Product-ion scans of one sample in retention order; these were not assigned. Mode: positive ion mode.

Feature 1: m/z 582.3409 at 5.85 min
582.3440 = 5%
579.3542 = 6%
579.3224 = 5%
377.1429 = 5%
355.2594 = 14%
337.2384 = 6%
335.2095 = 5%
324.1829 = 5%
323.1785 = 6%
267.1162 = 7%
240.1012 = 11%
212.1028 = 5%
209.0791 = 10%
208.0589 = 10%
197.0780 = 7%
193.0667 = 6%
192.0644 = 57%
190.0493 = 5%
181.0817 = 11%
175.0591 = 6%
174.0537 = 42%
162.0539 = 24%
155.0781 = 20%
147.0617 = 7%
146.0589 = 100%
123.0409 = 8%
119.0833 = 6%
97.0648 = 7%

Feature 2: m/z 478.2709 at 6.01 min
449.2521 = 11%
431.2462 = 9%
319.1851 = 5%
299.1753 = 9%
272.1833 = 22%
271.1783 = 100%
255.1199 = 5%
237.1128 = 4%
206.0978 = 13%
191.1078 = 5%
189.1267 = 6%
184.0727 = 17%
172.1136 = 14%
161.1327 = 4%
158.0954 = 47%
151.0738 = 8%
149.0953 = 14%
139.0742 = 6%
135.1164 = 4%
133.0995 = 6%
124.1101 = 23%
123.0795 = 4%
123.0404 = 7%
107.0837 = 5%
105.0689 = 6%
95.0843 = 5%
93.0696 = 5%
91.0549 = 6%

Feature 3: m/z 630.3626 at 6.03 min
630.3554 = 3%
516.3009 = 5%
515.2969 = 18%
487.3082 = 2%
403.2178 = 15%
402.2147 = 44%
376.2291 = 3%
375.2235 = 28%
374.2207 = 100%
357.2767 = 4%
289.1324 = 6%
262.1398 = 9%
261.1373 = 55%
244.1080 = 3%
243.1477 = 2%
229.1538 = 8%
228.1561 = 9%
227.1530 = 45%
210.1282 = 2%
200.1416 = 5%
197.0762 = 4%
181.0826 = 2%
169.0752 = 5%
158.0812 = 2%
130.0642 = 7%
120.0791 = 2%
116.0689 = 4%
86.0971 = 2%

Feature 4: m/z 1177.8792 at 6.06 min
787.5948 = 3%
786.5915 = 12%
785.5880 = 22%
768.5812 = 2%
767.5772 = 4%
393.2977 = 3%
377.2933 = 1%
376.2903 = 7%
375.2870 = 28%
359.2830 = 5%
358.2801 = 40%
357.8137 = 1%
357.2771 = 100%
340.2696 = 2%
339.2664 = 9%
321.2562 = 1%
243.2092 = 1%
215.1779 = 1%
195.1364 = 1%

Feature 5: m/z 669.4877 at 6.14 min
669.4893 = 100%
667.4767 = 2%
667.3474 = 3%
666.4678 = 2%
666.3337 = 1%
383.1660 = 1%
381.1862 = 2%
355.2473 = 2%
353.1656 = 2%
325.1573 = 1%
323.1523 = 1%
299.2559 = 1%
283.1126 = 1%
279.2334 = 2%
267.1225 = 1%
255.1182 = 2%
251.1302 = 2%
209.0782 = 3%
197.0761 = 3%
195.0996 = 2%
181.0832 = 3%
179.1045 = 2%
179.0640 = 2%
177.0895 = 2%
165.0499 = 2%
137.0569 = 1%
123.0803 = 2%
123.0406 = 6%

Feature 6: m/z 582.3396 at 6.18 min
357.2646 = 3%
356.2647 = 18%
355.2611 = 60%
337.2523 = 3%
319.2408 = 2%
273.1831 = 2%
259.1694 = 1%
255.2075 = 1%
254.2008 = 2%
247.1670 = 2%
245.1511 = 4%
227.1764 = 1%
227.1425 = 2%
215.1794 = 1%
213.1635 = 2%
199.1461 = 2%
193.0677 = 8%
192.0639 = 80%
175.0570 = 8%
174.0537 = 60%
173.1304 = 1%
161.1311 = 1%
159.1152 = 2%
147.1171 = 1%
147.0628 = 9%
146.0588 = 100%
145.0999 = 1%
128.0480 = 3%

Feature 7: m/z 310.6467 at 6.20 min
293.2108 = 21%
267.0353 = 17%
266.0305 = 74%
248.0204 = 100%
240.0518 = 15%
239.1789 = 11%
238.0397 = 29%
230.0105 = 78%
227.1779 = 12%
222.0410 = 18%
220.0291 = 21%
213.1639 = 11%
204.0297 = 10%
202.0141 = 36%
199.1465 = 14%
186.0207 = 51%
185.1300 = 13%
184.0045 = 36%
161.1313 = 12%
159.1154 = 29%
147.1151 = 14%
145.1001 = 23%
135.1131 = 14%
133.0994 = 12%
123.0414 = 25%
121.1031 = 10%
119.0840 = 26%
107.0856 = 19%

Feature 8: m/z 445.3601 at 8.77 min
445.3599 = 100%
443.3429 = 15%
443.2696 = 3%
443.2194 = 7%
389.2901 = 3%
313.1546 = 4%
255.1184 = 5%
237.1404 = 3%
237.1055 = 5%
235.1226 = 5%
223.0882 = 7%
221.1120 = 4%
197.0775 = 9%
195.0968 = 5%
193.0808 = 4%
183.0594 = 8%
181.0809 = 6%
179.0647 = 4%
175.1074 = 4%
165.0876 = 4%
137.1315 = 4%
137.0921 = 5%
137.0578 = 9%
123.0798 = 5%
123.0408 = 8%
121.1020 = 4%
107.0820 = 3%
95.0849 = 4%

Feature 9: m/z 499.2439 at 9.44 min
499.2444 = 17%
497.2612 = 18%
369.1827 = 19%
325.1559 = 17%
295.1454 = 27%
293.1317 = 16%
283.1109 = 17%
281.1327 = 16%
255.1150 = 28%
253.1000 = 19%
251.1202 = 32%
239.0880 = 22%
237.1059 = 45%
235.1252 = 18%
223.0903 = 20%
209.0747 = 22%
207.0977 = 20%
197.0737 = 30%
195.0947 = 25%
193.0793 = 44%
181.0792 = 40%
179.1009 = 28%
179.0658 = 24%
153.0520 = 18%
137.0545 = 44%
123.1144 = 16%
123.0770 = 20%
123.0394 = 100%

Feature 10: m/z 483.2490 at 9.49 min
483.2475 = 31%
481.2664 = 20%
481.2331 = 17%
351.1739 = 22%
309.1572 = 17%
295.1477 = 42%
293.1311 = 16%
277.1386 = 18%
267.1135 = 18%
255.1172 = 17%
237.1045 = 38%
235.1277 = 27%
223.0902 = 31%
221.1121 = 15%
209.0752 = 42%
197.0754 = 17%
195.0954 = 33%
193.0796 = 16%
183.0596 = 19%
181.0796 = 30%
179.1010 = 18%
179.0644 = 19%
177.0835 = 16%
164.0761 = 21%
137.0543 = 20%
123.0789 = 16%
123.0394 = 100%
121.0589 = 17%

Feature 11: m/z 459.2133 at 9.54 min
457.3340 = 14%
457.2652 = 10%
457.2234 = 16%
369.1841 = 11%
329.1507 = 16%
269.1327 = 33%
267.1161 = 11%
255.1173 = 34%
253.1354 = 15%
251.1234 = 11%
235.1277 = 20%
221.1126 = 12%
211.0897 = 15%
197.0744 = 19%
195.0945 = 31%
193.0771 = 13%
183.0580 = 30%
181.0808 = 46%
179.1015 = 21%
179.0666 = 17%
165.0493 = 14%
151.0698 = 12%
138.0632 = 19%
137.0551 = 49%
123.0792 = 20%
123.0396 = 100%
99.0428 = 10%
97.0627 = 18%

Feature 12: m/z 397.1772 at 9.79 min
397.1759 = 5%
395.3448 = 49%
395.2313 = 2%
395.1962 = 5%
394.3422 = 100%
323.2548 = 4%
309.1645 = 3%
267.1164 = 5%
255.1147 = 3%
251.0867 = 2%
239.0841 = 3%
237.1061 = 4%
223.0900 = 3%
209.0743 = 11%
207.0966 = 3%
197.0761 = 6%
195.0933 = 3%
193.0807 = 5%
183.0582 = 3%
181.0799 = 9%
177.0857 = 3%
153.0478 = 2%
151.0705 = 3%
134.0937 = 17%
123.1150 = 3%
123.0784 = 2%
123.0396 = 5%
109.1019 = 2%

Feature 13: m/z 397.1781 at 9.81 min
397.1785 = 5%
395.3459 = 45%
395.1974 = 6%
395.1587 = 9%
394.3404 = 100%
267.1146 = 10%
265.1008 = 5%
255.1172 = 8%
251.0863 = 5%
237.1057 = 14%
235.1272 = 5%
235.0868 = 5%
223.0889 = 12%
209.0748 = 24%
207.0954 = 6%
197.0750 = 5%
195.0939 = 7%
193.0802 = 13%
183.0593 = 8%
181.0802 = 11%
177.0839 = 6%
163.0752 = 6%
137.0942 = 5%
137.0556 = 6%
134.0949 = 17%
123.0392 = 23%
109.0991 = 7%
83.0848 = 4%

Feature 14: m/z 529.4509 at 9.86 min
529.4517 = 100%
527.4357 = 14%
527.3871 = 5%
295.1466 = 2%
283.1125 = 3%
281.1324 = 3%
271.1119 = 2%
267.1160 = 4%
255.1190 = 2%
253.0995 = 2%
251.1219 = 2%
237.1038 = 3%
223.0904 = 2%
221.1094 = 3%
211.0912 = 3%
209.0738 = 6%
197.0751 = 8%
195.0955 = 4%
193.0804 = 2%
183.0597 = 2%
181.0806 = 6%
179.0980 = 2%
179.0654 = 3%
165.0475 = 2%
137.0557 = 6%
123.0781 = 4%
123.0392 = 11%
121.0611 = 2%

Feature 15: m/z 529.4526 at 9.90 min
529.4502 = 100%
527.4364 = 13%
527.3862 = 6%
527.2599 = 5%
329.1539 = 3%
323.1419 = 3%
295.1436 = 3%
269.1292 = 4%
267.1143 = 6%
255.1162 = 5%
253.1370 = 3%
251.1198 = 4%
237.1050 = 4%
223.0914 = 3%
221.1109 = 3%
211.0909 = 5%
209.0760 = 11%
197.0748 = 12%
195.0974 = 4%
193.0806 = 6%
183.0593 = 3%
181.0800 = 6%
179.1022 = 4%
179.0663 = 4%
177.0864 = 3%
165.0508 = 4%
137.0548 = 11%
123.0396 = 13%

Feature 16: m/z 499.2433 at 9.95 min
499.2491 = 31%
497.2300 = 35%
309.1606 = 24%
307.1480 = 19%
295.1453 = 38%
293.1314 = 19%
267.1157 = 26%
255.1169 = 36%
253.1387 = 22%
253.1035 = 29%
251.1210 = 26%
237.1066 = 55%
235.1262 = 37%
223.0933 = 21%
221.1133 = 15%
211.0899 = 21%
209.0760 = 37%
197.0758 = 26%
195.0980 = 33%
193.0813 = 52%
181.0802 = 49%
179.0639 = 33%
177.0854 = 23%
164.0782 = 17%
137.0950 = 18%
137.0553 = 50%
123.0774 = 25%
123.0395 = 100%

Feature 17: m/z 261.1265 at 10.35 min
261.1263 = 100%
259.1102 = 5%
165.0839 = 4%
123.0771 = 9%

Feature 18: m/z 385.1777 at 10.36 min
385.1790 = 21%
383.2037 = 15%
383.1581 = 12%
311.1450 = 13%
295.1495 = 11%
255.1167 = 100%
253.1364 = 13%
253.1009 = 11%
237.1080 = 32%
223.0905 = 14%
221.1130 = 14%
209.0752 = 17%
197.0761 = 29%
195.0974 = 23%
193.0794 = 22%
183.0596 = 55%
181.0786 = 58%
179.0999 = 11%
179.0625 = 23%
177.0856 = 18%
169.0826 = 13%
165.0502 = 19%
163.0675 = 10%
137.0562 = 21%
125.0190 = 11%
123.0789 = 19%
123.0392 = 86%
121.0616 = 30%

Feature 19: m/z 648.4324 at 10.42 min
648.4316 = 100%
645.5272 = 7%
645.4500 = 5%
387.1910 = 5%
345.1470 = 6%
341.1514 = 9%
329.1509 = 22%
327.1386 = 5%
325.1571 = 5%
311.1474 = 5%
269.1294 = 5%
255.1177 = 14%
253.1379 = 5%
251.1224 = 5%
237.1065 = 5%
223.0912 = 6%
221.1127 = 5%
211.0901 = 6%
209.0736 = 11%
197.0764 = 13%
195.0963 = 9%
193.0804 = 10%
183.0585 = 5%
181.0813 = 11%
179.0649 = 6%
177.0839 = 5%
137.0559 = 10%
123.0398 = 21%

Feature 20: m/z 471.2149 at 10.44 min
469.2358 = 25%
341.1516 = 16%
325.1528 = 15%
283.1107 = 19%
281.1342 = 13%
267.1157 = 38%
265.1001 = 20%
255.1172 = 21%
253.0992 = 14%
249.1039 = 13%
237.1387 = 17%
237.1071 = 20%
235.1293 = 17%
225.0695 = 13%
223.1274 = 16%
223.0898 = 36%
209.1103 = 13%
209.0757 = 42%
197.0758 = 32%
195.0995 = 13%
193.0812 = 32%
181.0807 = 51%
179.0640 = 19%
177.0839 = 13%
165.0478 = 14%
137.0561 = 27%
125.0168 = 16%
123.0393 = 100%

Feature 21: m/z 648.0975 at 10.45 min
648.0972 = 100%
646.5392 = 11%
645.9229 = 7%
645.5291 = 18%
645.4764 = 12%
645.4254 = 8%
645.2974 = 7%
367.1726 = 7%
357.1443 = 8%
341.1546 = 17%
330.1517 = 7%
329.1526 = 41%
295.1455 = 9%
271.1091 = 8%
255.1155 = 27%
253.0976 = 7%
251.1217 = 7%
237.1068 = 11%
235.1274 = 10%
211.0893 = 8%
209.0747 = 15%
197.0749 = 15%
195.0972 = 18%
193.0797 = 7%
181.0818 = 15%
177.0858 = 9%
137.0543 = 21%
123.0404 = 26%

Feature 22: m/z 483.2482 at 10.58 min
483.2492 = 32%
481.2664 = 24%
481.2341 = 24%
351.1770 = 28%
295.1459 = 37%
293.1672 = 18%
293.1315 = 19%
277.1384 = 29%
267.1157 = 20%
255.1165 = 25%
251.1206 = 22%
251.0853 = 19%
238.1085 = 15%
237.1051 = 56%
235.1261 = 35%
223.0919 = 24%
221.1113 = 23%
209.0736 = 38%
197.0753 = 30%
195.0961 = 25%
193.0806 = 28%
181.0824 = 34%
179.1012 = 23%
179.0638 = 20%
177.0858 = 26%
165.0493 = 18%
137.0551 = 32%
123.0398 = 100%

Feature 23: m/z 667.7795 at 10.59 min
667.7791 = 100%
665.3361 = 4%
369.1812 = 4%
365.1842 = 3%
351.1716 = 3%
329.1516 = 5%
311.1405 = 3%
309.1284 = 3%
295.1490 = 5%
271.1120 = 4%
267.1153 = 3%
255.1150 = 5%
253.1025 = 3%
251.1219 = 4%
251.0842 = 4%
237.1071 = 7%
235.1251 = 4%
223.0905 = 5%
221.1108 = 4%
211.0897 = 5%
209.0767 = 6%
197.0749 = 9%
195.0946 = 4%
193.0802 = 3%
181.0806 = 8%
179.0645 = 4%
137.0558 = 6%
123.0392 = 10%

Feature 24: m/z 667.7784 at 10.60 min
667.7773 = 100%
385.1790 = 3%
369.1844 = 3%
367.1660 = 4%
365.1884 = 3%
341.1497 = 3%
329.1519 = 7%
323.1404 = 3%
313.1548 = 4%
309.1624 = 5%
307.1505 = 3%
295.1459 = 7%
271.1102 = 3%
267.1139 = 3%
255.1176 = 3%
237.1085 = 6%
235.1263 = 3%
223.0930 = 3%
211.0891 = 4%
209.0751 = 5%
197.0747 = 7%
195.0965 = 6%
193.0821 = 6%
183.0598 = 4%
181.0808 = 6%
165.0480 = 3%
137.0550 = 8%
123.0394 = 12%

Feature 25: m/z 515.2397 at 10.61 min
515.2359 = 18%
513.2621 = 30%
313.1589 = 16%
311.1435 = 17%
295.1457 = 19%
283.1098 = 23%
279.1162 = 19%
256.2583 = 17%
255.1172 = 43%
251.1210 = 28%
239.1185 = 19%
237.1420 = 18%
237.1060 = 62%
235.1266 = 21%
223.0919 = 25%
221.1127 = 21%
211.0900 = 25%
209.0750 = 53%
197.0737 = 48%
195.0958 = 32%
193.0792 = 16%
183.0588 = 32%
181.0803 = 62%
179.0651 = 17%
165.0496 = 20%
137.0553 = 50%
124.0445 = 16%
123.0402 = 100%

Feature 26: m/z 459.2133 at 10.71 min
459.2179 = 23%
457.3349 = 23%
457.2336 = 16%
329.1526 = 21%
311.1430 = 15%
295.1469 = 16%
269.1311 = 26%
267.1192 = 21%
255.1153 = 68%
253.1375 = 19%
253.0997 = 14%
237.1062 = 19%
235.1263 = 16%
221.1112 = 21%
209.0762 = 22%
197.0753 = 52%
195.0957 = 28%
193.0811 = 21%
183.0592 = 39%
181.0819 = 45%
179.0638 = 41%
165.0507 = 20%
139.0713 = 14%
138.0623 = 15%
137.0553 = 59%
123.0399 = 100%
121.0594 = 21%
97.0627 = 14%

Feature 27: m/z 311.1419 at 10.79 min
311.1425 = 22%
309.1628 = 29%
309.1248 = 27%
255.1150 = 8%
253.1344 = 12%
251.1201 = 13%
251.0852 = 14%
237.1075 = 21%
223.0886 = 8%
197.0746 = 11%
195.0947 = 7%
193.0821 = 8%
183.0601 = 30%
182.0852 = 9%
181.0803 = 100%
179.0646 = 18%
165.0870 = 14%
137.0556 = 9%
125.0580 = 10%
125.0211 = 8%
123.0768 = 7%
123.0393 = 52%
121.0606 = 13%
111.0790 = 9%
109.1008 = 8%
107.0827 = 7%
95.0841 = 11%
95.0460 = 9%

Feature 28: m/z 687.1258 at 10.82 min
687.1245 = 100%
685.5630 = 5%
685.4277 = 11%
685.3408 = 3%
627.5573 = 5%
385.1770 = 4%
381.1832 = 2%
369.1853 = 3%
367.1996 = 2%
345.1459 = 2%
341.1501 = 4%
329.1516 = 8%
325.1592 = 3%
311.1405 = 3%
255.1154 = 6%
253.1012 = 3%
237.1061 = 5%
235.1284 = 3%
223.0894 = 3%
211.0899 = 4%
209.0735 = 4%
197.0749 = 6%
195.0958 = 7%
193.0792 = 3%
181.0807 = 6%
165.0493 = 3%
137.0560 = 7%
123.0394 = 12%

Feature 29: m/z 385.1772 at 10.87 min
385.1771 = 9%
383.1950 = 10%
309.1596 = 8%
295.1471 = 12%
255.1162 = 100%
253.1333 = 8%
253.0995 = 15%
251.0873 = 9%
237.1073 = 22%
225.0690 = 12%
223.0891 = 9%
221.1086 = 13%
209.0735 = 12%
197.0752 = 30%
195.0944 = 16%
193.0820 = 14%
183.0611 = 51%
181.0800 = 29%
179.1015 = 10%
179.0643 = 18%
177.0849 = 13%
165.0464 = 12%
164.0764 = 11%
137.0539 = 23%
135.0792 = 9%
125.0181 = 14%
123.0399 = 74%
121.0600 = 33%

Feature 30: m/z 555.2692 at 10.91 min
555.2704 = 26%
553.2910 = 21%
552.6290 = 21%
367.1676 = 16%
313.1567 = 24%
307.1455 = 17%
295.1452 = 20%
295.1093 = 16%
267.1186 = 17%
265.1383 = 15%
255.1176 = 43%
253.1032 = 18%
251.1210 = 37%
239.0840 = 16%
237.1061 = 36%
235.1289 = 21%
221.1100 = 22%
209.0736 = 35%
207.0943 = 14%
197.0749 = 28%
195.0948 = 34%
193.0808 = 27%
181.0809 = 52%
179.0650 = 15%
177.0863 = 19%
165.0507 = 15%
137.0550 = 35%
123.0396 = 100%

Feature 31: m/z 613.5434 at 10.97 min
613.5453 = 100%
611.5275 = 9%
353.1833 = 3%
329.1520 = 13%
325.1598 = 7%
323.1385 = 5%
313.1577 = 5%
311.1472 = 3%
295.1470 = 6%
293.1313 = 4%
291.1514 = 4%
283.1137 = 4%
255.1155 = 7%
253.1006 = 7%
251.0867 = 3%
237.1048 = 9%
235.1281 = 4%
223.0899 = 5%
209.0756 = 5%
197.0747 = 8%
195.0965 = 10%
193.0800 = 7%
183.0598 = 4%
181.0815 = 11%
179.0657 = 4%
165.0494 = 4%
137.0538 = 9%
123.0401 = 15%

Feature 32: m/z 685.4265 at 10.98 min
685.4263 = 100%
683.3601 = 1%
399.1910 = 1%
397.1803 = 1%
385.1761 = 1%
369.1838 = 1%
329.1514 = 2%
325.1576 = 1%
313.1539 = 1%
311.1427 = 1%
295.1492 = 1%
271.1096 = 1%
267.1165 = 1%
255.1157 = 1%
253.1339 = 1%
253.1019 = 1%
251.1222 = 1%
239.0838 = 1%
237.1052 = 1%
211.0903 = 1%
209.0744 = 1%
197.0750 = 1%
195.0958 = 1%
193.0820 = 1%
183.0600 = 1%
181.0809 = 1%
137.0554 = 2%
123.0394 = 3%

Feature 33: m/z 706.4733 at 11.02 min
706.4718 = 100%
467.2972 = 2%
403.1878 = 3%
399.1962 = 4%
397.1759 = 2%
387.1903 = 2%
385.1772 = 4%
329.1502 = 7%
327.1328 = 2%
313.1590 = 2%
311.1416 = 2%
309.1233 = 2%
295.1483 = 2%
271.1100 = 2%
267.1145 = 3%
255.1164 = 5%
251.1223 = 2%
237.1062 = 4%
221.1099 = 2%
211.0895 = 3%
209.0765 = 4%
197.0737 = 5%
195.0963 = 3%
193.0801 = 2%
181.0804 = 5%
179.0617 = 2%
137.0541 = 4%
123.0400 = 5%

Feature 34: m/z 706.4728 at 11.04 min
706.4727 = 100%
403.1880 = 2%
387.1952 = 4%
385.1774 = 3%
383.2023 = 2%
381.1824 = 2%
341.1505 = 3%
329.1513 = 7%
323.1451 = 2%
311.1400 = 2%
309.1631 = 2%
309.1255 = 2%
271.1152 = 2%
267.1174 = 2%
255.1170 = 4%
253.1031 = 2%
237.1075 = 4%
223.0917 = 2%
211.0914 = 2%
209.0754 = 3%
197.0761 = 4%
195.0984 = 3%
193.0790 = 2%
183.0612 = 2%
181.0795 = 5%
179.0658 = 2%
137.0555 = 2%
123.0393 = 6%

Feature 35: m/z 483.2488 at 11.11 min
483.2495 = 36%
481.2368 = 46%
351.1721 = 27%
295.1455 = 41%
293.1634 = 21%
293.1311 = 24%
291.1530 = 31%
277.1359 = 29%
255.1162 = 27%
253.1364 = 20%
251.1223 = 31%
237.1051 = 73%
235.1273 = 51%
223.0921 = 49%
221.1104 = 45%
209.0768 = 67%
197.0749 = 41%
195.0972 = 37%
193.0806 = 52%
181.0817 = 60%
179.1022 = 28%
179.0653 = 21%
177.0863 = 27%
165.0493 = 31%
164.0770 = 25%
137.0558 = 26%
123.0400 = 100%
121.0608 = 23%

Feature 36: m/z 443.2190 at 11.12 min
443.2191 = 20%
441.2421 = 15%
441.2050 = 15%
313.1552 = 14%
311.1425 = 18%
295.1467 = 29%
256.1200 = 11%
255.1155 = 41%
253.1004 = 13%
251.1205 = 32%
239.0853 = 14%
237.1425 = 15%
237.1053 = 40%
235.1260 = 13%
223.0895 = 19%
221.1126 = 10%
209.0749 = 27%
197.0746 = 43%
195.0952 = 27%
193.0826 = 11%
183.0598 = 23%
181.0796 = 30%
179.1028 = 11%
179.0653 = 17%
163.0700 = 14%
137.0549 = 25%
123.0399 = 100%
121.0603 = 26%

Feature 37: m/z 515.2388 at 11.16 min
513.2601 = 27%
512.4994 = 18%
329.1562 = 21%
325.1576 = 22%
297.1250 = 18%
295.1472 = 21%
271.1144 = 17%
267.1149 = 20%
256.2610 = 18%
255.1169 = 46%
253.1008 = 17%
251.1213 = 29%
239.1227 = 20%
237.1067 = 29%
221.1139 = 16%
211.0904 = 16%
209.0748 = 27%
197.0764 = 50%
195.0953 = 35%
193.0782 = 19%
183.0594 = 23%
181.0806 = 56%
179.0660 = 23%
177.0853 = 20%
165.0501 = 25%
137.0553 = 43%
123.0400 = 100%
121.0601 = 17%

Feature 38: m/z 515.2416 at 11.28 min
515.2454 = 24%
513.2644 = 29%
357.1520 = 18%
325.1588 = 20%
311.1465 = 29%
309.1621 = 18%
295.1463 = 25%
283.2600 = 24%
271.1129 = 21%
267.1167 = 35%
256.2600 = 19%
255.1174 = 76%
253.1023 = 28%
251.1260 = 30%
237.1070 = 42%
235.1263 = 20%
223.0904 = 24%
211.0901 = 28%
209.0770 = 42%
197.0748 = 60%
195.0977 = 57%
193.0807 = 26%
183.0609 = 37%
181.0811 = 74%
165.0495 = 20%
137.0549 = 65%
123.0400 = 100%
121.0606 = 17%

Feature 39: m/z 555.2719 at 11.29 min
555.2704 = 31%
553.2888 = 25%
552.6282 = 24%
323.1442 = 21%
313.1564 = 20%
309.1609 = 23%
309.1309 = 21%
307.1482 = 18%
295.1476 = 23%
293.1309 = 22%
283.1117 = 18%
267.1179 = 26%
255.1151 = 22%
253.1034 = 18%
251.1226 = 25%
237.1065 = 51%
235.1265 = 34%
223.0888 = 37%
221.1137 = 26%
209.0761 = 35%
195.0955 = 31%
193.0826 = 33%
183.0606 = 20%
181.0812 = 55%
179.1018 = 25%
179.0656 = 20%
137.0552 = 32%
123.0401 = 100%

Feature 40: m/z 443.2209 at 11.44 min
443.2262 = 22%
441.2389 = 15%
311.1420 = 29%
309.1664 = 13%
309.1283 = 23%
295.1497 = 32%
255.1177 = 46%
253.1376 = 15%
253.1002 = 16%
251.1262 = 17%
237.1420 = 26%
237.1083 = 45%
235.1280 = 26%
223.0928 = 34%
209.0749 = 36%
197.0761 = 46%
195.0966 = 26%
193.0803 = 29%
183.0586 = 24%
181.0826 = 54%
179.1005 = 16%
179.0661 = 19%
177.0870 = 26%
165.0504 = 18%
137.0564 = 36%
124.0462 = 13%
123.0409 = 100%
121.0616 = 20%

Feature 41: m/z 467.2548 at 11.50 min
465.2349 = 42%
335.1799 = 23%
295.1463 = 28%
293.1335 = 27%
281.1325 = 20%
277.1375 = 24%
265.1003 = 25%
263.1611 = 17%
255.1185 = 23%
237.1057 = 41%
235.1268 = 20%
233.1097 = 18%
223.1268 = 20%
223.0898 = 49%
221.1129 = 33%
209.0754 = 43%
197.0765 = 23%
195.0950 = 17%
193.0826 = 47%
191.0667 = 18%
181.0805 = 35%
179.0667 = 19%
177.0864 = 27%
163.0695 = 25%
153.0509 = 17%
137.0560 = 45%
123.0398 = 100%
121.0607 = 21%

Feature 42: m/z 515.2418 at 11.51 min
515.2492 = 17%
513.2606 = 22%
311.1411 = 22%
309.1627 = 18%
295.1494 = 31%
283.2596 = 21%
271.1124 = 25%
269.1310 = 22%
267.1193 = 41%
256.2610 = 20%
255.1169 = 34%
253.1363 = 23%
251.1227 = 34%
239.0845 = 25%
237.1073 = 34%
235.1292 = 19%
223.0934 = 20%
221.1122 = 20%
211.0918 = 25%
209.0773 = 46%
197.0749 = 61%
195.0951 = 38%
193.0815 = 25%
181.0804 = 73%
179.0647 = 19%
137.0550 = 47%
123.0400 = 100%
121.0602 = 21%

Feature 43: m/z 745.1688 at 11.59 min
745.1705 = 100%
743.6139 = 3%
741.6121 = 3%
437.2074 = 3%
427.2204 = 3%
385.1821 = 4%
381.1846 = 3%
369.1818 = 4%
329.1526 = 6%
313.1576 = 4%
311.1405 = 3%
295.1494 = 4%
255.1160 = 6%
253.1372 = 2%
253.1023 = 3%
251.1210 = 3%
237.1068 = 5%
223.0907 = 3%
211.0901 = 4%
209.0748 = 3%
197.0773 = 7%
195.0982 = 4%
193.0811 = 3%
183.0625 = 3%
181.0805 = 5%
179.0652 = 3%
137.0559 = 5%
123.0399 = 8%

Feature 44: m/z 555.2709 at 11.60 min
555.2770 = 32%
553.2911 = 36%
552.6318 = 34%
313.1570 = 25%
311.1417 = 37%
309.1633 = 25%
295.1489 = 34%
277.1370 = 26%
255.1180 = 42%
253.1398 = 26%
253.1009 = 49%
251.1225 = 42%
251.0857 = 24%
237.1093 = 64%
221.1131 = 35%
211.0898 = 28%
209.0767 = 53%
197.0757 = 40%
195.0975 = 39%
193.0816 = 54%
183.0593 = 24%
181.0822 = 87%
177.0872 = 26%
165.0512 = 27%
163.0728 = 24%
137.0549 = 47%
123.0404 = 100%
121.0609 = 38%

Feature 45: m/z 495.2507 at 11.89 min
495.2549 = 29%
493.2843 = 21%
493.2224 = 25%
293.1349 = 19%
279.1209 = 17%
277.1448 = 17%
267.1198 = 17%
253.1008 = 22%
251.1232 = 39%
251.0868 = 21%
249.1045 = 17%
237.1093 = 36%
235.1294 = 24%
223.0931 = 25%
211.0923 = 14%
209.0774 = 28%
207.0977 = 14%
197.0774 = 25%
195.0964 = 20%
193.0820 = 31%
191.0668 = 20%
181.0821 = 46%
179.1014 = 16%
179.0669 = 20%
177.0877 = 20%
165.0504 = 16%
137.0556 = 37%
123.0407 = 100%

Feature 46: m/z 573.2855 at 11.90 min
573.2819 = 39%
571.5005 = 61%
571.4229 = 28%
571.3076 = 29%
329.1535 = 70%
327.1416 = 22%
313.1623 = 20%
311.1430 = 29%
295.1517 = 28%
271.1139 = 24%
269.1340 = 24%
255.1188 = 50%
253.1038 = 21%
251.1249 = 23%
237.1084 = 51%
223.0923 = 25%
221.1113 = 30%
211.0936 = 44%
209.0772 = 45%
197.0758 = 68%
195.0975 = 39%
193.0823 = 34%
183.0619 = 29%
181.0828 = 71%
165.0514 = 31%
137.0570 = 70%
124.0467 = 24%
123.0413 = 100%

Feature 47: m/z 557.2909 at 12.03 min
557.2894 = 45%
555.2745 = 31%
329.1542 = 22%
313.1631 = 22%
309.1654 = 22%
309.1322 = 22%
295.1492 = 30%
279.1165 = 22%
267.1176 = 26%
255.1197 = 51%
253.1397 = 22%
253.1038 = 29%
251.1250 = 22%
237.1084 = 48%
235.1275 = 29%
223.0926 = 37%
221.1119 = 28%
211.0920 = 22%
209.0768 = 34%
197.0754 = 34%
195.0987 = 45%
193.0802 = 24%
181.0819 = 84%
179.1031 = 26%
179.0661 = 37%
137.0566 = 43%
123.0410 = 100%
121.0624 = 23%

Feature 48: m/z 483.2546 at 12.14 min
483.2559 = 35%
481.2496 = 32%
353.1929 = 20%
295.1497 = 33%
293.1375 = 21%
277.1397 = 37%
267.1185 = 18%
265.1030 = 24%
255.1189 = 23%
253.1037 = 22%
251.1226 = 38%
237.1436 = 19%
237.1087 = 69%
235.1302 = 43%
223.0944 = 35%
221.1140 = 28%
209.0765 = 55%
197.0770 = 33%
195.0980 = 27%
193.0815 = 30%
183.0640 = 18%
181.0823 = 45%
179.0673 = 21%
177.0903 = 30%
137.0589 = 32%
125.0213 = 19%
123.0406 = 100%
121.0614 = 24%

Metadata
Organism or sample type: Mus musculus
MS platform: maXis
Preparation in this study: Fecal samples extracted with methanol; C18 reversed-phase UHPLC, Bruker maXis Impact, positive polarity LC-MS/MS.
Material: feces
Method: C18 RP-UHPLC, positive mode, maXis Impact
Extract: methanol
Study: SEED Mouse Fecal
